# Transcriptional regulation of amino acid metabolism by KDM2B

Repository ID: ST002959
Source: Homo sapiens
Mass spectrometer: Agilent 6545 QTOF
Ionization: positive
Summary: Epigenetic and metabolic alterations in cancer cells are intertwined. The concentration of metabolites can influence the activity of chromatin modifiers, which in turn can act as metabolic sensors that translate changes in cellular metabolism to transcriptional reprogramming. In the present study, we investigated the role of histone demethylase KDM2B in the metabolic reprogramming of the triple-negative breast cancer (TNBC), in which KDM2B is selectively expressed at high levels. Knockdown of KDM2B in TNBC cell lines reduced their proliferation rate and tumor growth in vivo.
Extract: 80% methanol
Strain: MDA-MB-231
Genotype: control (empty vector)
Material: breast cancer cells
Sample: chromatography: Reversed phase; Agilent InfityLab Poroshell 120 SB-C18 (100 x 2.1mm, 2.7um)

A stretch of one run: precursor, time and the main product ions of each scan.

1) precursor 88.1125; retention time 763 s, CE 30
70.0661 <100%> | 72.9987 <12%> | 56.0502 <6%> | 60.0817 <5%> | 72.0451 <4%> | 71.0691 <4%> | 69.0706 <3%> | 68.0503 <2%>

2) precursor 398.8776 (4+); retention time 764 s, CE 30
140.1430 <100%> | 601.5519 <17%> | 1062.9536 <16%> | 602.0532 <14%> | 1175.0642 <10%> | 141.1463 <10%> | 545.4927 <10%> | 1176.1086 <9%> | 1063.9775 <9%> | 658.1218 <8%>
950.8371 <8%> | 671.1216 <7%> | 951.8390 <6%> | 657.6097 <6%> | 602.5486 <6%> | 658.6185 <5%> | 1202.0829 <5%> | 671.6331 <5%> | 1089.9838 <4%> | 1203.1112 <4%>
1064.9615 <4%> | 485.4574 <3%> | 615.0568 <3%> | 123.0802 <3%> | 282.2440 <3%> | 545.9999 <3%> | 1177.0631 <3%> | 1088.9606 <3%> | 812.6971 <2%> | 1035.9674 <2%>
923.8135 <2%> | 811.7092 <2%> | 1070.7867 <2%> | 675.7628 <2%> | 447.7546 <2%> | 952.8425 <2%>

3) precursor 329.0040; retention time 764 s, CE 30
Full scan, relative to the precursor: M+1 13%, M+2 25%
98.9843 <100%> | 174.9925 <8%> | 74.0969 <7%> | 176.9901 <3%> | 97.0653 <2%> | 123.1165 <2%> | 116.9956 <2%> | 85.0287 <1%> | 145.0495 <1%> | 57.0712 <1%>
111.0809 <1%> | 58.0659 <1%> | 83.0495 <1%> | 81.0713 <1%> | 69.0706 <1%> | 315.9290 <1%> | 95.0862 <1%> | 78.0094 <1%>

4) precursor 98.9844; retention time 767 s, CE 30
98.9844 <100%> | 55.0551 <1%> | 83.0861 <1%> | 70.0661 <1%> | 71.0504 <1%> | 80.9745 <1%> | 60.9005 <1%>

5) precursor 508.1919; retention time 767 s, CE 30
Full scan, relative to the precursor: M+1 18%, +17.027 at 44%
239.0647 <100%> | 194.0815 <93%> | 59.0501 <40%> | 57.0344 <7%> | 163.0139 <7%> | 136.0397 <7%> | 181.0240 <6%> | 117.0916 <6%> | 240.0706 <5%> | 87.0450 <4%>
195.0857 <4%> | 137.0338 <4%> | 140.1439 <3%> | 97.0653 <3%> | 88.0761 <3%> | 108.0455 <3%> | 193.0727 <3%> | 58.0663 <2%> | 115.0751 <2%> | 123.0802 <2%>
378.8926 <2%> | 393.2058 <2%> | 150.0916 <2%>

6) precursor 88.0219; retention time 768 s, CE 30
70.0661 <100%> | 72.9987 <14%> | 69.0706 <9%> | 56.0502 <5%> | 60.0817 <4%> | 68.0503 <3%> | 61.0115 <2%>

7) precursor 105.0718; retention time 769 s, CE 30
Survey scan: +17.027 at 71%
91.0568 <100%> | 105.0705 <70%> | 73.0462 <62%> | 60.0817 <36%> | 58.0659 <12%> | 90.0604 <12%> | 54.9499 <8%>

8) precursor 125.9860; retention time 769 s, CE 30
84.9604 <100%> | 66.0398 <6%>

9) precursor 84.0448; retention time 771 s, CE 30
84.0453 <100%> | 56.0502 <20%> | 55.0552 <14%> | 71.9530 <1%> | 53.0394 <1%>

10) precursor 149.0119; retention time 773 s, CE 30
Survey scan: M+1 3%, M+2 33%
69.9850 <100%> | 84.9602 <74%> | 133.0660 <15%>

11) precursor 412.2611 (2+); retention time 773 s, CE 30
83.0502 <100%> | 144.1013 <39%> | 102.0551 <8%> | 142.1234 <6%> | 115.0762 <6%> | 84.0811 <5%> | 398.2547 <3%> | 127.0757 <3%> | 87.0450 <3%> | 58.0659 <3%>
99.0807 <3%> | 145.1058 <2%> | 221.1170 <2%> | 125.0965 <2%> | 59.0501 <2%> | 193.1236 <2%> | 71.3238 <2%> | 100.0768 <2%> | 380.2462 <2%> | 446.2755 <2%>
239.1279 <2%> | 89.0604 <2%> | 416.2699 <2%> | 81.0706 <2%> | 113.0601 <2%> | 74.0607 <2%> | 71.0862 <2%> | 169.1348 <2%> | 123.0815 <1%> | 124.1124 <1%>
362.2341 <1%> | 69.0706 <1%> | 126.0923 <1%> | 447.2787 <1%>

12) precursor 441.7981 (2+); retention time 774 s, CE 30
83.0501 <100%> | 158.1168 <80%> | 116.1075 <15%> | 115.0761 <9%> | 98.0971 <8%> | 72.0816 <6%> | 159.1212 <5%> | 113.0601 <5%> | 84.0534 <5%> | 127.0757 <5%>
89.0604 <3%> | 99.0807 <3%> | 142.1237 <3%> | 202.1243 <3%> | 87.0442 <2%> | 81.0706 <2%> | 125.0965 <2%> | 342.9224 <2%> | 416.2618 <2%> | 109.1013 <2%>
674.1662 <2%> | 215.9937 <2%> | 82.7152 <2%> | 61.4345 <1%> | 250.7889 <1%> | 94.9719 <1%> | 210.6629 <1%> | 133.0864 <1%> | 89.4523 <1%> | 81.2759 <1%>
207.0192 <1%> | 141.1024 <1%> | 75.4839 <1%>

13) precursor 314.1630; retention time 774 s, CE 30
300.1475 <100%> | 282.1355 <38%> | 314.1613 <12%> | 91.0546 <9%> | 301.1510 <6%> | 109.1013 <4%> | 57.0708 <4%> | 83.0868 <3%> | 72.0816 <3%> | 69.0706 <3%>
95.0862 <2%> | 111.0809 <2%> | 149.0230 <2%> | 85.1017 <2%> | 145.1009 <2%>

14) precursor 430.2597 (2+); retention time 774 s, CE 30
83.0501 <100%> | 701.4124 <57%> | 702.4185 <24%> | 597.3767 <18%> | 158.1168 <7%> | 115.0761 <6%> | 598.3750 <6%> | 703.4252 <5%> | 84.0533 <4%> | 116.0707 <4%>
127.0755 <3%> | 98.0974 <3%> | 99.0815 <2%> | 453.2557 <2%> | 81.0705 <2%> | 466.2828 <2%> | 72.0816 <1%> | 71.0862 <1%> | 113.0601 <1%> | 351.2127 <1%>
581.3397 <1%>

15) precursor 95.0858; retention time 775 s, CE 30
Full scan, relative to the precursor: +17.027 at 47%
95.0859 <100%> | 67.0551 <69%> | 55.0551 <17%> | 93.0706 <12%>

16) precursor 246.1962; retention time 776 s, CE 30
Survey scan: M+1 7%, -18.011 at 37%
227.1829 <100%> | 181.1788 <30%> | 164.1510 <18%> | 228.1865 <16%> | 199.1888 <9%> | 209.1743 <9%> | 182.1613 <8%> | 226.1792 <6%> | 174.1351 <6%> | 180.1744 <5%>
81.0707 <5%> | 83.0862 <5%> | 95.0862 <4%> | 163.1480 <3%> | 96.0895 <3%> | 82.0740 <3%> | 108.0892 <3%> | 84.0893 <3%> | 97.1015 <3%> | 122.1044 <3%>
107.0861 <3%> | 98.1049 <2%> | 67.0550 <2%> | 57.0709 <2%> | 191.1633 <2%> | 210.1563 <2%> | 198.1855 <2%> | 111.0808 <2%> | 121.1024 <2%> | 165.1546 <2%>
200.1922 <2%> | 192.1472 <1%> | 125.0965 <1%> | 183.1658 <1%> | 69.0706 <1%> | 112.0847 <1%>

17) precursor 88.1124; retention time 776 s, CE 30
70.0661 <100%> | 72.9987 <17%> | 56.0506 <5%> | 60.0817 <5%> | 69.0706 <4%> | 68.0503 <3%> | 72.0451 <3%> | 71.0691 <2%>

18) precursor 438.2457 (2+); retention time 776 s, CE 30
158.1171 <100%> | 83.0502 <81%> | 116.1075 <36%> | 717.3964 <16%> | 98.0975 <11%> | 127.0757 <9%> | 71.0862 <9%> | 159.1212 <8%> | 140.1439 <6%> | 115.0763 <6%>
224.7123 <6%> | 194.3847 <6%> | 72.9431 <6%> | 62.8459 <5%> | 876.3013 <5%> | 85.1017 <5%> | 88.2992 <5%> | 153.6793 <5%> | 103.0579 <5%> | 148.6717 <5%>
192.1396 <5%> | 118.0736 <5%>

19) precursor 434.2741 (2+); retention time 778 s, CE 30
83.0501 <100%> | 158.1168 <86%> | 71.0862 <70%> | 85.1016 <50%> | 149.0228 <46%> | 116.1074 <23%> | 89.0603 <22%> | 113.0601 <10%> | 115.0763 <9%> | 70.9443 <8%>
127.0757 <8%> | 446.2756 <7%> | 150.0271 <7%> | 159.1212 <6%> | 72.0816 <6%> | 98.0965 <5%> | 99.0816 <5%> | 109.0645 <4%> | 125.0965 <4%> | 233.1504 <4%>
74.0970 <4%> | 84.0534 <4%> | 123.0815 <4%> | 167.0329 <3%> | 86.1052 <3%> | 350.1788 <3%> | 97.0653 <3%> | 171.5150 <3%> | 778.9570 <3%> | 110.2747 <3%>
322.8141 <3%> | 391.3342 <3%> | 236.9371 <3%> | 513.6880 <3%>

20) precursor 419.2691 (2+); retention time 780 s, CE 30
83.0502 <100%> | 158.1171 <69%> | 116.1076 <13%> | 98.0965 <8%> | 115.0762 <5%> | 127.0756 <5%> | 72.0816 <5%> | 113.0600 <5%> | 159.1212 <4%> | 84.0533 <4%>
71.0862 <4%> | 59.0502 <3%> | 99.0806 <3%> | 89.0603 <2%> | 149.0229 <2%> | 142.1221 <2%> | 81.0703 <2%> | 85.1019 <2%> | 100.0759 <1%> | 87.0449 <1%>
114.0921 <1%>

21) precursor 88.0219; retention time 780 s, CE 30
70.0661 <100%> | 72.9987 <11%> | 69.0706 <7%> | 60.0819 <6%> | 56.0506 <5%> | 68.0503 <3%> | 71.0498 <2%>

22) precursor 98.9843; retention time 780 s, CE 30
98.9844 <100%> | 83.0861 <1%> | 71.0498 <1%> | 55.0551 <1%> | 70.0661 <1%> | 81.0706 <1%> | 72.0451 <1%> | 58.0298 <1%>

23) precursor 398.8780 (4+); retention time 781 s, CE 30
140.1430 <100%> | 601.5546 <20%> | 1062.9585 <15%> | 1175.0653 <12%> | 1063.9861 <11%> | 545.4905 <11%> | 602.0580 <9%> | 658.1218 <9%> | 141.1453 <8%> | 545.9879 <8%>
657.6097 <7%> | 950.8371 <7%> | 1176.0680 <6%> | 951.8390 <4%> | 123.0802 <4%> | 671.1216 <4%> | 923.8402 <4%> | 602.5627 <4%> | 1202.0829 <4%> | 811.7092 <3%>
485.4574 <3%> | 615.0568 <3%> | 410.3724 <3%> | 1203.1112 <3%> | 671.6166 <3%> | 601.0505 <3%> | 1177.1014 <3%> | 658.6185 <3%> | 485.1228 <3%> | 1061.9684 <3%>
212.3052 <2%> | 356.5158 <2%> | 241.0473 <2%>

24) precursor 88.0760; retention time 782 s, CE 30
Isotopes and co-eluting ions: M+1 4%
88.0761 <100%> | 70.0661 <29%> | 72.9987 <4%> | 69.0706 <1%> | 56.0502 <1%> | 60.0817 <1%> | 68.0503 <1%>

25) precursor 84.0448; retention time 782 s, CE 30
84.0453 <100%> | 56.0502 <21%> | 55.0551 <15%> | 56.9659 <1%> | 71.9524 <1%> | 57.0708 <1%>

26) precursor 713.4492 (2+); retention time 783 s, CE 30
158.1170 <100%> | 116.1076 <25%> | 113.0600 <7%> | 159.1212 <6%> | 446.2755 <4%> | 127.0757 <4%> | 142.1237 <3%> | 398.2531 <3%> | 115.0763 <2%> | 380.2462 <2%>
416.2698 <2%> | 603.3912 <1%> | 140.1439 <1%> | 399.2575 <1%> | 677.4319 <1%> | 458.2796 <1%> | 100.0759 <1%> | 114.0921 <1%> | 597.3500 <1%> | 447.2787 <1%>

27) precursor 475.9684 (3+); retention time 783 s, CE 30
158.1168 <100%> | 116.1076 <24%> | 133.0860 <9%> | 206.0817 <9%> | 113.0601 <8%> | 194.0817 <8%> | 159.1212 <6%> | 127.0757 <5%> | 115.0763 <5%> | 123.0802 <4%>
99.0442 <3%> | 121.1009 <3%> | 471.3663 <3%> | 100.0759 <3%> | 302.1996 <2%> | 688.7769 <2%> | 1169.2885 <2%> | 176.1290 <2%> | 195.0857 <2%> | 114.0921 <2%>
520.9752 <2%> | 125.0965 <2%> | 245.1380 <2%> | 142.1237 <2%> | 193.9176 <2%> | 113.7358 <2%>

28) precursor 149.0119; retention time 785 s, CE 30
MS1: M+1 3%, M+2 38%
84.9604 <100%> | 121.0289 <29%> | 65.0175 <20%> | 81.9852 <20%> | 85.9977 <19%>

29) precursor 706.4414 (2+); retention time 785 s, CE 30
158.1170 <100%> | 116.1076 <27%> | 98.0965 <13%> | 159.1210 <8%> | 446.2779 <7%> | 113.0603 <5%> | 127.0757 <3%> | 603.3772 <3%> | 115.0763 <3%> | 398.2531 <3%>
142.1221 <3%> | 591.3855 <2%> | 99.0807 <2%> | 123.0802 <2%> | 416.2618 <2%> | 100.0759 <2%> | 221.1170 <1%> | 117.1108 <1%> | 114.0921 <1%> | 128.1091 <1%>
632.3093 <1%> | 129.1023 <1%> | 239.1279 <1%> | 380.2462 <1%> | 1011.8250 <1%> | 275.7169 <1%> | 97.7345 <1%>

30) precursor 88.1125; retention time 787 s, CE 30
70.0661 <100%> | 72.9986 <12%> | 69.9572 <5%> | 56.0502 <4%> | 60.0817 <4%> | 72.0451 <3%> | 69.0706 <3%> | 68.0503 <2%>

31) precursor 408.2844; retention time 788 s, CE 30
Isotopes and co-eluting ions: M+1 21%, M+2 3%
376.2619 <100%> | 377.2607 <16%> | 293.1876 <2%> | 394.2722 <1%> | 302.1842 <1%>

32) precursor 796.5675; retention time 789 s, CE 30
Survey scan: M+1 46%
376.2621 <100%> | 377.2610 <14%> | 421.3181 <4%> | 394.2728 <1%>

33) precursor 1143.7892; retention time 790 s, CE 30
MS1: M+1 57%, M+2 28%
376.2621 <100%> | 377.2610 <11%> | 394.2720 <1%>

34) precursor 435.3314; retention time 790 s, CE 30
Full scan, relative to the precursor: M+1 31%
60.0817 <100%> | 376.2609 <20%> | 377.2595 <3%> | 71.0862 <2%> | 57.0708 <2%> | 85.1017 <2%> | 61.0853 <2%> | 149.0247 <1%>

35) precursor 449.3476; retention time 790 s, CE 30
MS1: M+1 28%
74.0976 <100%> | 376.2607 <6%> | 75.1002 <2%>

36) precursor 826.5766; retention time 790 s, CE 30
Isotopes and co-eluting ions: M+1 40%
376.2622 <100%> | 377.2611 <15%> | 74.0970 <6%> | 394.2730 <2%> | 70.0656 <1%>

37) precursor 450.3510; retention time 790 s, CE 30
376.2621 <100%> | 74.0970 <71%> | 75.1003 <6%> | 377.2602 <2%> | 394.2721 <1%>

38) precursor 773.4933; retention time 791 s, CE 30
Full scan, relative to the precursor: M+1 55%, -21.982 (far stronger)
398.2380 <100%> | 399.2424 <13%> | 378.2635 <2%> | 379.2711 <2%> | 377.2608 <2%>

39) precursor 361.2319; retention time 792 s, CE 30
136.0623 <100%> | 72.5277 <100%> | 304.1925 <90%> | 251.3171 <78%>

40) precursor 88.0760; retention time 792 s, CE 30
88.0761 <100%> | 70.0661 <28%> | 72.9987 <4%> | 69.0706 <2%> | 56.0506 <1%> | 60.0817 <1%> | 55.0551 <1%>
